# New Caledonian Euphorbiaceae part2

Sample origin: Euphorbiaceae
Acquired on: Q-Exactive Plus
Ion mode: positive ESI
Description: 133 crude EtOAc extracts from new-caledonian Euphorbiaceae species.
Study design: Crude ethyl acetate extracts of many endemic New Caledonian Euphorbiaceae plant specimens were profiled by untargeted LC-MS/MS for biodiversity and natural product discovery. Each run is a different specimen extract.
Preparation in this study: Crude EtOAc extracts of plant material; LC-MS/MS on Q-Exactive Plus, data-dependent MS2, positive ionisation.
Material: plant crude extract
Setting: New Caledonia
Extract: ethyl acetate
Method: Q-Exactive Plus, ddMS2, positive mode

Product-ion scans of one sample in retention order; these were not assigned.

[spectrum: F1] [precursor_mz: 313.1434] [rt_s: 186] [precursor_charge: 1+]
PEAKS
[241.085,100],[175.039,84],[187.039,58],[243.101,22],[226.062,20],[199.039,17]
[114.092,16],[57.070,7],[69.070,6],[55.055,6],[229.086,6],[174.900,6]
[159.044,6],[223.075,5],[294.954,5],[79.055,5],[95.086,5],[308.898,5]
END

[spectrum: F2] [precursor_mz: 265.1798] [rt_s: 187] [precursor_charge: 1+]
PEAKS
[265.179,100],[133.101,31],[201.163,21],[119.086,19],[247.169,18],[191.070,17]
[161.096,12],[145.101,11],[64.943,10],[135.116,10],[121.101,10],[159.117,10]
[95.086,10],[187.148,9],[147.117,9],[229.159,8],[219.174,8],[109.101,8]
END

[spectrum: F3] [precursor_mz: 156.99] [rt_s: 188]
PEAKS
[125.003,100],[106.992,97],[115.964,51],[97.008,33],[78.997,17],[74.938,14]
[133.975,8],[126.955,6],[92.948,5],[61.011,4],[53.940,4],[116.005,4]
[133.950,3],[110.072,3],[72.938,2],[113.964,2],[144.966,2],[114.966,2]
END

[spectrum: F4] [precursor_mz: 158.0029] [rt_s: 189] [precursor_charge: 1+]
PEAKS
[106.992,100],[125.002,100],[97.008,31],[128.951,31],[55.935,27],[78.997,19]
[135.945,15],[115.964,11],[146.961,8],[90.948,6],[117.960,6],[107.951,6]
[153.956,5],[74.938,5],[88.969,4],[72.938,4],[114.972,3],[116.005,3]
END

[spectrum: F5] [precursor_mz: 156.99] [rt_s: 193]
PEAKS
[125.002,100],[106.992,89],[115.964,51],[97.008,30],[74.938,17],[78.997,17]
[133.974,9],[126.955,7],[92.948,6],[53.940,5],[116.005,4],[133.950,3]
[61.011,3],[110.071,3],[72.938,3],[113.964,3],[142.077,2],[114.967,2]
END

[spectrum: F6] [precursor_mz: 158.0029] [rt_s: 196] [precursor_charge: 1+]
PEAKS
[106.992,100],[125.003,99],[128.951,32],[97.008,31],[55.935,23],[78.997,19]
[135.945,16],[115.964,11],[146.961,8],[117.960,6],[90.948,6],[107.951,5]
[153.956,5],[74.938,4],[114.972,4],[88.969,4],[72.938,3],[117.935,3]
END

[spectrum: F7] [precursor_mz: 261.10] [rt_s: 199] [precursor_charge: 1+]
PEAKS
[227.057,100],[245.068,63],[228.061,30],[246.071,22],[216.065,14],[244.060,4]
[217.069,3],[230.044,3],[199.063,2],[229.064,2],[247.072,2],[192.962,1]
END

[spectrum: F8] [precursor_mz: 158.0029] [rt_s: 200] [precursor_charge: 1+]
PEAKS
[106.992,100],[125.003,95],[128.951,30],[97.008,28],[55.935,25],[78.998,21]
[135.945,15],[115.964,9],[146.961,8],[117.960,6],[107.951,5],[153.956,4]
[90.948,4],[72.938,4],[74.938,4],[114.972,4],[88.969,4],[117.935,2]
END

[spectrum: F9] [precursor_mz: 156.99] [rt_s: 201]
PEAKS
[125.003,100],[106.992,88],[115.964,52],[97.008,32],[78.998,15],[74.938,15]
[133.975,10],[92.948,6],[126.955,5],[53.940,4],[133.950,3],[61.011,3]
[72.938,3],[110.072,3],[116.005,2],[113.964,2],[144.966,2],[114.966,2]
END

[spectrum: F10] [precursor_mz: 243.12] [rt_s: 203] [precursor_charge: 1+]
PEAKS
[243.121,100],[210.091,77],[211.095,25],[188.070,16],[212.070,14],[227.094,11]
[224.107,8],[212.107,7],[162.055,5],[189.074,3],[213.074,3],[225.110,3]
[228.097,3],[174.055,2],[182.096,2],[213.111,2],[84.960,2],[69.070,2]
END

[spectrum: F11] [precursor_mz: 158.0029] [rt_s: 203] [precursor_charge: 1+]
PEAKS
[106.992,100],[125.003,95],[97.008,29],[128.951,29],[55.935,23],[78.997,20]
[135.945,15],[115.964,13],[146.961,7],[117.960,7],[90.948,5],[153.956,5]
[107.951,4],[74.938,4],[88.969,4],[72.938,4],[114.972,3],[117.935,3]
END

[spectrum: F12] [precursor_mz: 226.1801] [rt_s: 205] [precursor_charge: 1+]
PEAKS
[180.174,100],[83.086,78],[81.070,65],[95.086,63],[163.148,50],[97.102,46]
[107.086,40],[121.101,35],[226.180,31],[69.070,30],[93.070,24],[57.071,22]
[55.055,21],[111.081,21],[97.065,20],[100.076,20],[67.055,19],[124.112,16]
END

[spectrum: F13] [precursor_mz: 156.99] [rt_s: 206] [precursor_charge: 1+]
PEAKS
[125.003,100],[106.992,92],[115.964,65],[97.008,31],[74.938,18],[78.997,17]
[133.975,11],[92.948,6],[126.955,6],[53.940,4],[61.011,4],[116.005,3]
[113.964,3],[72.937,3],[133.950,3],[110.071,2],[114.966,2],[130.008,2]
END

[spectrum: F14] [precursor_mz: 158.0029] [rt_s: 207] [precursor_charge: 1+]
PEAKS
[106.992,100],[125.002,97],[128.951,30],[97.008,29],[55.935,23],[78.997,20]
[135.945,14],[115.964,12],[146.961,7],[117.959,6],[90.948,5],[107.951,5]
[74.938,4],[153.956,4],[88.969,4],[114.972,4],[72.938,3],[117.935,2]
END

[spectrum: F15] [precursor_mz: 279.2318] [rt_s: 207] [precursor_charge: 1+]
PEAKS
[81.070,100],[95.086,94],[67.055,65],[109.101,52],[149.023,46],[69.070,34]
[121.101,29],[93.070,27],[135.117,27],[107.086,25],[123.117,25],[83.086,16]
[149.132,13],[79.055,12],[261.221,11],[61.011,11],[147.117,11],[133.101,11]
END

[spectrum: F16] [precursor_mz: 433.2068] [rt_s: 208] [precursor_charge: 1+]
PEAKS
[155.070,100],[111.044,22],[173.081,20],[83.050,10],[217.107,9],[55.055,6]
[127.075,6],[156.073,5],[101.060,3],[129.055,3],[83.086,2],[113.060,2]
[73.029,2],[199.096,1],[89.024,1],[137.060,1],[85.065,1],[89.060,1]
END

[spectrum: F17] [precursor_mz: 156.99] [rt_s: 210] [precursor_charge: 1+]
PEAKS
[125.003,100],[106.992,96],[115.964,61],[97.008,33],[78.997,18],[74.938,18]
[133.975,9],[126.955,6],[92.948,6],[53.940,4],[133.950,3],[61.011,3]
[116.005,3],[72.938,3],[110.072,3],[113.964,3],[130.008,2],[114.966,2]
END

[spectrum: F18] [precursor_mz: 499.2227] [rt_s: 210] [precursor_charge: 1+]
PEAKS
[188.070,100],[280.133,64],[254.117,61],[202.086,32],[228.101,16],[252.101,16]
[200.070,16],[258.112,13],[306.150,11],[216.101,11],[281.136,8],[255.119,6]
[189.073,5],[266.116,5],[79.022,4],[240.102,3],[156.081,3]
END

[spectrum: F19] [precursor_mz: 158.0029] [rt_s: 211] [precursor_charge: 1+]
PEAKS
[106.992,100],[125.003,90],[128.951,28],[97.008,28],[55.935,22],[78.997,20]
[135.945,14],[115.964,12],[146.961,7],[117.960,7],[90.948,5],[74.938,4]
[107.951,4],[114.972,4],[153.956,4],[72.938,4],[88.969,3],[117.935,2]
END

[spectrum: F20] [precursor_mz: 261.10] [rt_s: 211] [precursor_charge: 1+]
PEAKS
[245.068,100],[246.071,31],[244.060,7],[230.044,5],[216.065,5],[202.050,2]
[247.073,2],[217.069,2],[215.057,1]
END

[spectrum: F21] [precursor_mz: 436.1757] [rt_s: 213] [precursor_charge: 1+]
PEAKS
[242.117,100],[343.120,51],[159.117,31],[188.071,22],[344.125,21],[210.090,17]
[149.023,8],[195.066,6],[374.137,5],[197.905,5],[226.084,4],[357.959,4]
[375.141,4],[177.052,4]
END

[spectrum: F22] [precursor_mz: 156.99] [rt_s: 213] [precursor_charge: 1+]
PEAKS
[125.002,100],[106.992,90],[115.964,61],[97.008,30],[74.938,19],[78.997,17]
[133.974,10],[92.948,6],[126.955,5],[53.940,4],[110.071,3],[61.011,3]
[116.005,3],[113.964,3],[133.950,2],[72.938,2],[114.966,2],[130.008,2]
END

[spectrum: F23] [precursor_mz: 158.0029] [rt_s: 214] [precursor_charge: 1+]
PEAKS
[106.992,100],[125.002,100],[97.008,30],[128.951,29],[55.935,22],[78.997,21]
[135.945,13],[115.964,12],[146.961,8],[117.959,7],[90.948,5],[74.938,5]
[153.956,4],[107.951,4],[88.969,4],[72.938,3],[114.972,3],[158.003,2]
END

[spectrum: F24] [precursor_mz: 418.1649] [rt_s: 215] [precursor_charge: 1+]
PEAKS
[242.117,100],[188.070,64],[343.120,55],[202.086,51],[159.117,31],[210.091,26]
[344.125,21],[374.139,20],[176.071,20],[158.059,9],[177.055,6],[212.070,5]
[189.091,5],[400.154,5],[62.019,5],[162.055,5],[385.124,4],[192.897,4]
END

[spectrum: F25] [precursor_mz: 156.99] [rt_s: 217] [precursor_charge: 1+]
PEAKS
[125.003,100],[106.992,92],[115.964,62],[97.008,32],[74.938,19],[78.997,17]
[133.974,11],[92.948,6],[126.955,6],[53.940,4],[61.011,3],[133.950,3]
[110.071,2],[72.938,2],[116.005,2],[113.964,2],[148.018,2],[130.008,2]
END

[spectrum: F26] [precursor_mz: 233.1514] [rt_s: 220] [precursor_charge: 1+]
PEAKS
[233.151,100],[131.086,11],[173.133,9],[145.101,9],[107.086,7],[81.070,7]
[109.101,7],[95.086,7],[84.960,6],[209.950,6],[72.098,6],[191.104,6]
[155.960,6],[187.149,6],[142.989,6],[135.080,5],[150.886,5]
END

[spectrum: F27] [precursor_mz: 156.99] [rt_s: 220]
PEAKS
[125.003,100],[106.992,88],[115.964,64],[97.008,30],[78.997,18],[74.938,18]
[133.975,11],[92.948,6],[126.956,5],[53.940,4],[61.011,3],[72.938,3]
[113.964,3],[116.005,2],[110.072,2],[133.950,2],[114.965,2],[130.008,2]
END

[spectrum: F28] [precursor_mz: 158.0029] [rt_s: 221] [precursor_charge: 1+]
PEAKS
[106.992,100],[125.003,88],[97.008,27],[128.951,26],[78.998,20],[55.935,20]
[135.945,12],[115.964,11],[117.960,7],[146.961,6],[74.938,5],[90.948,4]
[107.951,4],[72.938,4],[153.956,3],[114.972,3],[88.969,3],[63.003,2]
END

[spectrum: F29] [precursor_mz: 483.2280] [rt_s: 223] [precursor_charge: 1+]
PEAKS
[188.071,100],[202.086,30],[282.148,14],[308.165,8],[216.101,7],[189.074,7]
[483.226,7],[176.070,5],[228.102,5],[158.060,4],[254.117,4],[268.134,4]
[242.116,4],[133.101,4],[214.086,3],[130.065,2],[283.152,1],[266.117,1]
END

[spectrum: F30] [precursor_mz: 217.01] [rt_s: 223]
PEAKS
[157.011,100],[61.011,18],[63.950,15],[139.000,6],[174.985,5],[159.117,5]
[105.070,4],[79.022,4],[119.086,2],[133.101,2],[157.101,2],[145.101,2]
[121.101,2],[199.148,1],[189.163,1],[175.111,1],[95.086,1],[155.071,1]
END

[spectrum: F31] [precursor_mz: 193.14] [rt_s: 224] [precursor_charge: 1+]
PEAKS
[119.049,100],[120.053,16],[193.142,11],[100.076,7],[72.045,4],[109.065,2]
[91.054,1]
END

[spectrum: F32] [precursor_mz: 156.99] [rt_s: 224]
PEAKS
[125.003,100],[106.992,91],[115.964,66],[97.008,32],[74.938,21],[78.997,18]
[133.975,12],[92.948,6],[126.955,6],[53.940,4],[116.005,3],[72.938,3]
[113.964,3],[114.967,3],[133.950,2],[61.011,2],[129.070,2],[110.072,2]
END

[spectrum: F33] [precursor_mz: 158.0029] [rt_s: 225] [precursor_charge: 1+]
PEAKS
[106.992,100],[125.003,93],[97.008,27],[128.951,27],[55.935,20],[78.998,20]
[115.964,14],[135.945,13],[117.960,8],[146.961,7],[74.938,5],[90.948,5]
[107.951,4],[153.956,4],[72.938,4],[88.969,3],[114.972,3],[76.933,2]
END

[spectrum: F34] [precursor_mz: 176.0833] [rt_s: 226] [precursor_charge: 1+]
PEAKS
[161.060,100],[176.083,70],[133.065,15],[125.003,8],[105.070,7],[106.992,7]
[162.063,6],[134.955,5],[145.065,5],[150.951,4],[152.965,4],[128.951,4]
[116.972,3],[133.101,3],[119.086,3],[153.959,3],[149.060,2],[135.945,2]
END

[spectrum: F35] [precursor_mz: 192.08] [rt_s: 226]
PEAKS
[119.049,100],[132.057,19],[192.078,14],[177.055,12],[131.049,10],[160.052,9]
[100.076,7],[120.053,4],[72.045,4],[61.011,2],[150.951,2],[104.062,1]
[105.963,1],[91.055,1],[149.059,1],[133.065,1]
END

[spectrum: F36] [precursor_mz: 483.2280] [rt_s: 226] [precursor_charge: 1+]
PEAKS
[188.070,100],[202.086,28],[282.148,11],[308.164,8],[483.228,7],[216.102,6]
[189.074,4],[254.118,3],[228.103,3],[158.060,3],[133.101,2],[242.117,2]
[176.070,2],[230.118,2]
END

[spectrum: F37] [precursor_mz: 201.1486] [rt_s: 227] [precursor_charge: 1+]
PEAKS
[57.071,100],[57.034,26],[127.112,18],[89.060,12],[109.101,12],[201.149,11]
[145.122,10],[67.055,8],[103.076,5],[155.974,3],[145.101,3],[177.957,3]
[159.117,3],[58.074,3],[69.070,2],[114.957,2],[55.055,2]
END

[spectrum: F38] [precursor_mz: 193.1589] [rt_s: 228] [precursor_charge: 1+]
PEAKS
[135.117,100],[193.159,65],[107.086,59],[175.148,53],[133.101,33],[119.049,26]
[119.086,24],[105.070,22],[111.081,20],[137.096,19],[93.070,17],[95.086,16]
[81.070,15],[71.050,13],[135.044,10],[107.960,10],[123.081,9],[109.101,8]
END

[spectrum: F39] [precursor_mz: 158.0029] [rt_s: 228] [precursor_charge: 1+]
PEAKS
[106.992,100],[125.003,87],[97.008,26],[128.951,26],[78.998,19],[55.935,19]
[115.964,12],[135.945,12],[117.960,6],[146.961,6],[74.938,5],[90.948,4]
[107.951,4],[88.969,3],[153.956,3],[72.938,3],[114.972,3],[117.935,2]
END

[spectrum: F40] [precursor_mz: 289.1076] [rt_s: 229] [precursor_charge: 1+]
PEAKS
[205.050,100],[187.039,46],[175.039,45],[67.055,35],[85.065,34],[201.055,34]
[159.044,30],[189.054,26],[163.018,24],[229.050,19],[261.128,14],[57.071,12]
[206.053,11],[243.101,10],[69.071,9],[145.007,9],[203.071,9],[189.018,9]
END

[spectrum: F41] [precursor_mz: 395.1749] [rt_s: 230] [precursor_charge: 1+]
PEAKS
[98.097,100],[311.117,52],[182.154,17],[312.119,2],[57.071,2],[99.100,2]
[96.081,2],[183.157,1],[85.065,1],[98.007,1],[294.090,1],[158.013,1]
END

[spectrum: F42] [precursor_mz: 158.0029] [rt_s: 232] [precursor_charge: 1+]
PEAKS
[106.992,100],[125.003,89],[97.008,28],[128.951,23],[78.997,20],[55.935,19]
[115.964,15],[135.945,12],[117.960,8],[146.961,7],[74.938,6],[90.948,4]
[107.951,4],[153.956,4],[102.092,4],[88.969,3],[72.938,3],[114.972,3]
END

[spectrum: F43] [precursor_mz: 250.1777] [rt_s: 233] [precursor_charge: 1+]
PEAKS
[63.966,100],[250.178,92],[226.928,44],[63.962,37],[208.944,35],[203.939,34]
[226.954,33],[204.928,19],[203.881,13],[222.940,11],[194.118,10],[185.928,10]
[95.086,8],[152.119,8],[138.055,8],[187.924,8],[107.886,7]
END

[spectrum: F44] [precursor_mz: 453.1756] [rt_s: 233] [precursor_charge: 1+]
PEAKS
[193.049,100],[155.070,93],[149.023,35],[237.076,34],[281.102,22],[111.044,22]
[83.050,17],[255.086,15],[127.075,10],[55.055,9],[194.053,6],[409.150,5]
[156.073,5],[63.968,4],[113.060,4],[133.028,4],[175.039,3],[177.054,3]
END

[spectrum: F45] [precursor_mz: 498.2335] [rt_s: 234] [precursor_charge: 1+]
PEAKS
[63.936,100],[155.070,37],[193.050,10],[155.825,6],[442.749,5],[74.920,5]
END

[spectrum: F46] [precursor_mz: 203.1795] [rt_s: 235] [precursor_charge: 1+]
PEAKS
[203.179,100],[95.086,61],[119.086,58],[147.117,54],[109.101,47],[107.086,34]
[133.101,33],[105.070,31],[161.132,24],[175.148,22],[81.070,21],[121.101,17]
[93.070,15],[123.117,11],[84.960,9],[69.071,7],[67.055,6],[63.933,5]
END

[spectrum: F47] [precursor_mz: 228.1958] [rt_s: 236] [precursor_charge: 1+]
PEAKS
[95.086,100],[109.101,53],[83.086,45],[81.070,41],[67.055,33],[97.101,28]
[69.070,22],[55.055,18],[175.148,17],[186.055,15],[123.117,12],[133.101,12]
[142.950,11],[119.086,11],[93.070,7],[210.091,7],[97.065,6],[91.054,6]
END

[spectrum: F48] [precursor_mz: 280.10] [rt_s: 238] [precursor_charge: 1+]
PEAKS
[280.096,100],[219.057,95],[201.046,33],[220.060,18],[149.023,15],[202.050,6]
[234.951,4],[150.026,1]
END

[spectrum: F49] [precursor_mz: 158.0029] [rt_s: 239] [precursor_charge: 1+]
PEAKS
[106.992,100],[125.003,84],[97.008,26],[128.951,23],[78.997,19],[55.935,18]
[115.964,15],[135.945,11],[102.092,10],[117.960,8],[146.961,6],[74.938,6]
[90.948,4],[107.951,3],[88.969,3],[95.049,3],[72.938,3],[153.956,3]
END

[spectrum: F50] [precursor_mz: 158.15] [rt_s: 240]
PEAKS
[125.003,100],[106.992,96],[97.008,30],[128.951,29],[55.935,22],[158.154,20]
[78.997,20],[135.945,13],[117.960,11],[102.092,9],[146.961,8],[90.948,5]
[107.951,5],[153.956,5],[88.969,4],[72.938,4],[76.933,4],[114.972,3]
END

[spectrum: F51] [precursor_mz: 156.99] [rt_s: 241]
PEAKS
[125.002,100],[106.992,93],[115.964,77],[97.008,32],[74.938,24],[78.997,18]
[133.975,12],[92.948,8],[102.091,4],[126.955,4],[53.940,4],[72.938,3]
[110.071,3],[61.011,3],[113.964,3],[95.049,2],[114.965,2],[130.008,2]
END

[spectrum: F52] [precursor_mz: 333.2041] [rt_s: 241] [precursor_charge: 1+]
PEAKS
[175.039,100],[217.119,77],[231.101,30],[333.203,29],[64.943,28],[177.055,25]
[189.054,24],[177.088,12],[64.947,11],[187.038,8],[259.167,7],[176.044,7]
[286.852,6],[107.085,6]
END

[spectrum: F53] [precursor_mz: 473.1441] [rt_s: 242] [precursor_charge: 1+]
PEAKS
[149.023,100],[341.065,60],[385.091,59],[193.049,54],[359.075,26],[429.117,24]
[175.039,14],[342.068,8],[386.096,7],[473.145,7],[360.078,5],[150.027,5]
[219.065,4],[430.118,4],[194.053,2],[341.024,2],[189.164,2],[133.028,2]
END

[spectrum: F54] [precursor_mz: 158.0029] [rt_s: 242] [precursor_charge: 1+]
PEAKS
[106.992,100],[125.003,93],[97.008,28],[128.951,23],[78.998,20],[55.935,19]
[115.964,15],[135.945,11],[117.960,9],[102.092,7],[146.961,6],[74.938,6]
[90.948,4],[107.951,4],[153.956,3],[88.969,3],[72.938,3],[76.933,3]
END

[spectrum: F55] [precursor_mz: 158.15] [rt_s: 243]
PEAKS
[106.992,100],[125.003,96],[97.008,30],[128.951,29],[55.935,23],[78.997,19]
[158.154,14],[135.945,14],[117.960,11],[146.961,7],[102.092,6],[90.948,5]
[107.951,4],[153.956,4],[88.969,4],[76.933,4],[72.938,4],[114.972,3]
END

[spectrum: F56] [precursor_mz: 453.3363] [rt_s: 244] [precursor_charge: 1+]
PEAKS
[185.132,100],[187.148,25],[95.086,19],[203.179,15],[109.101,14],[135.117,14]
[121.101,14],[133.101,13],[63.972,13],[147.117,13],[189.164,13],[199.148,12]
[407.330,12],[107.085,11],[119.085,11],[159.117,10],[81.070,9],[161.132,9]
END

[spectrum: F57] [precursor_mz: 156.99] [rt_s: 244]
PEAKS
[125.003,100],[106.992,86],[115.964,78],[97.008,31],[74.938,25],[78.998,17]
[133.975,13],[92.948,9],[126.955,5],[102.092,3],[72.938,3],[53.940,3]
[114.965,3],[113.964,3],[110.072,3],[133.950,2],[130.007,2],[61.011,2]
END

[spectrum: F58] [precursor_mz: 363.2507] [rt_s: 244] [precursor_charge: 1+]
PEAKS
[363.250,100],[64.014,21],[64.010,4],[286.303,2],[283.964,1],[195.878,1]
END

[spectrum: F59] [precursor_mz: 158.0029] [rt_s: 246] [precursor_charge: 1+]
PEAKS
[106.992,100],[125.003,87],[97.008,26],[128.951,23],[78.998,19],[55.935,17]
[115.964,16],[135.945,11],[117.960,8],[74.938,7],[146.961,5],[102.092,5]
[90.948,4],[76.934,3],[107.951,3],[88.969,3],[72.938,3],[153.956,3]
END

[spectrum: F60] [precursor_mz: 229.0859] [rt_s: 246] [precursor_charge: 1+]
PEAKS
[175.039,100],[229.086,51],[159.044,40],[187.039,30],[201.055,23],[187.075,17]
[173.060,15],[176.042,8],[189.055,7],[67.055,5],[109.101,5],[211.075,4]
[155.085,3],[131.049,2],[214.063,2],[201.091,2],[160.048,2],[196.933,2]
END

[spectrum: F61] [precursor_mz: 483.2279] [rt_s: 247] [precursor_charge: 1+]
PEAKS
[188.070,100],[202.086,36],[282.148,22],[254.117,10],[308.164,7],[189.074,6]
[483.226,5],[216.101,5],[158.060,5],[228.102,5],[268.132,4],[176.071,3]
[214.087,3],[133.101,3],[203.089,2],[242.117,2],[283.153,2],[280.132,2]
END

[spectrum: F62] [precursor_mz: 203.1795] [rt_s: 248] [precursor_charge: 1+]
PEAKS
[203.179,100],[95.086,51],[147.117,42],[109.101,35],[107.086,28],[84.960,21]
[121.101,21],[133.101,20],[81.070,19],[119.086,17],[105.070,16],[161.132,16]
[93.070,13],[123.117,8],[175.148,7],[162.973,5],[69.070,5],[180.984,4]
END

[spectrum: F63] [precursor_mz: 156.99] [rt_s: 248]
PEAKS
[125.003,100],[106.992,90],[115.964,83],[97.008,30],[74.938,27],[78.997,17]
[133.975,15],[92.948,7],[126.955,5],[53.940,4],[102.092,3],[113.964,3]
[110.071,3],[72.938,3],[133.950,3],[116.005,2],[114.965,2],[61.011,2]
END

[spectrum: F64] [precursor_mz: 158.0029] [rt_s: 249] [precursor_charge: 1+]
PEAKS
[106.992,100],[125.003,85],[97.008,26],[128.951,22],[78.998,20],[55.935,18]
[115.964,16],[135.945,10],[117.960,8],[74.938,6],[102.092,6],[146.961,5]
[90.948,4],[107.951,3],[76.934,3],[88.969,3],[63.003,3],[153.956,3]
END

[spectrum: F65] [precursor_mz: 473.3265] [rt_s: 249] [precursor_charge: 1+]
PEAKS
[207.174,100],[189.164,78],[427.322,71],[205.122,70],[409.310,58],[135.117,45]
[187.112,41],[109.101,37],[133.101,36],[95.086,35],[119.086,31],[203.180,28]
[121.101,28],[163.112,27],[147.117,25],[455.315,24],[391.299,23],[473.325,23]
END

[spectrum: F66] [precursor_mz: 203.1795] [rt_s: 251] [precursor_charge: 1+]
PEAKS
[203.179,100],[95.086,56],[147.117,43],[109.101,38],[107.086,29],[84.960,22]
[81.070,20],[133.101,19],[121.101,18],[105.070,16],[161.132,16],[119.086,16]
[93.070,13],[175.148,10],[123.117,7],[162.973,6],[67.055,5],[69.070,5]
END

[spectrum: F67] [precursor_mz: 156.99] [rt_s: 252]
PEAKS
[125.002,100],[106.992,90],[115.964,82],[97.008,30],[74.938,25],[78.997,15]
[133.975,13],[92.948,8],[126.955,4],[53.940,3],[113.964,3],[72.938,3]
[110.071,3],[133.950,2],[102.092,2],[63.003,2],[130.008,2],[148.018,2]
END

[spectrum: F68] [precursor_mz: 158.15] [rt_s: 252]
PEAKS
[125.003,100],[106.992,92],[97.008,30],[128.951,26],[55.935,20],[78.997,19]
[135.945,12],[117.960,10],[158.154,10],[146.961,7],[102.092,5],[90.948,5]
[153.956,4],[107.951,4],[88.969,3],[76.933,3],[72.938,3],[114.972,3]
END

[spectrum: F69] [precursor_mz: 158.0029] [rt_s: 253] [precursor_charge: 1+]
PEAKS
[106.992,100],[125.003,95],[97.008,29],[128.951,22],[78.997,20],[115.964,17]
[55.935,16],[135.945,10],[117.960,10],[74.938,6],[146.961,5],[102.092,4]
[107.951,4],[90.948,3],[153.956,3],[133.974,3],[76.933,3],[88.969,3]
END

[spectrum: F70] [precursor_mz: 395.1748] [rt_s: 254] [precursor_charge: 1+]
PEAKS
[98.097,100],[311.117,53],[182.154,14],[312.119,4],[99.100,2],[57.071,2]
[187.036,2],[395.172,1],[294.090,1],[81.070,1],[119.086,1],[96.081,1]
[107.086,1],[159.118,1]
END

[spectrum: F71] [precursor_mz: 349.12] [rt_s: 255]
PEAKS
[217.120,100],[63.925,73],[175.039,66],[229.085,45],[187.039,38],[201.055,18]
[199.039,16],[241.086,15],[243.102,14],[159.044,9],[69.070,6],[199.076,6]
[213.055,5],[71.050,5],[79.022,4],[296.002,4],[133.105,4],[111.069,4]
END

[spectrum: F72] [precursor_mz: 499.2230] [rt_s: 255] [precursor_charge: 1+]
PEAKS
[188.070,100],[280.133,98],[254.117,61],[202.086,46],[228.102,14],[281.136,12]
[306.149,12],[216.101,8],[266.117,7],[258.112,7],[481.212,7],[189.074,6]
[255.121,6],[158.060,5],[216.066,5],[282.149,5],[222.091,4],[262.122,4]
END

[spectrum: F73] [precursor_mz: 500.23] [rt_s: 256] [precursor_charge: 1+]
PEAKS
[188.071,100],[280.133,80],[254.117,53],[202.086,40],[281.136,32],[189.074,20]
[255.121,18],[228.102,12],[203.090,10],[306.149,8],[216.101,8],[158.060,6]
[266.117,6],[216.066,5],[258.112,5],[229.106,4],[482.216,4],[282.147,4]
END

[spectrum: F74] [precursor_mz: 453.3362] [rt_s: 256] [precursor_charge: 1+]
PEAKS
[185.132,100],[95.086,29],[64.066,27],[187.148,26],[135.117,20],[109.102,18]
[121.102,17],[147.117,17],[133.101,17],[199.148,17],[107.086,17],[203.180,16]
[189.164,15],[407.333,15],[123.117,13],[149.133,12],[119.086,11],[159.116,11]
END
